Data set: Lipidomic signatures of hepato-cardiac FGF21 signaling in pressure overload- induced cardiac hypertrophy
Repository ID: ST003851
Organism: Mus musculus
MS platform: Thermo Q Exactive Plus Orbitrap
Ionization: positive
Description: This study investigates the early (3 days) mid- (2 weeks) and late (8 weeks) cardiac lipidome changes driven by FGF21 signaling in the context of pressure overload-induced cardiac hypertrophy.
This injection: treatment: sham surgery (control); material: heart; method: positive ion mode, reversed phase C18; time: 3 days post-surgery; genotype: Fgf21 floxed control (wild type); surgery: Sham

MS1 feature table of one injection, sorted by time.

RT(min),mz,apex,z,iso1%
11.85,550.628,4.8e5,1,42
11.85,1204.400,8.3e4,2,113
11.85,165.091,7.0e4,-,-
11.86,676.551,1.2e5,1,51
11.86,812.555,1.1e5,-,-
11.88,891.538,9.8e4,1,68
11.88,848.653,8.3e4,-,-
11.88,803.573,8.3e4,-,-
11.89,734.606,2.2e5,1,50
11.92,878.585,1.9e5,-,-
11.92,1376.140,9.3e4,1,105
11.93,686.572,7.5e5,1,43
11.93,653.655,3.5e5,1,45
11.93,818.565,2.2e5,1,58
11.93,195.122,1.5e5,-,-
11.93,300.201,1.5e5,-,-
11.93,813.604,9.5e4,-,-
11.93,868.557,8.7e4,-,-
11.95,588.532,6.4e5,1,42
11.95,667.671,3.3e5,1,40
11.95,752.177,1.6e5,-,-
11.95,625.624,1.5e5,1,43
11.95,604.506,7.4e4,-,-
11.97,610.588,3.6e5,1,38
11.97,770.570,1.8e5,-,-
11.97,564.133,1.1e5,2,88
11.97,879.588,9.3e4,-,-
11.98,624.604,4.2e5,1,42
11.98,714.603,1.1e5,-,-
11.98,846.600,9.0e4,-,-
11.98,688.578,7.7e4,-,-
11.98,728.618,7.2e4,-,-
12.00,691.527,1.6e5,1,53
12.00,752.511,1.5e5,-,-
12.00,564.384,1.1e5,2,47
12.00,771.573,7.7e4,-,-
12.02,895.575,2.5e5,1,51
12.02,751.843,1.3e5,-,-
12.03,1127.761,7.3e4,-,-
12.05,842.567,2.7e5,1,51
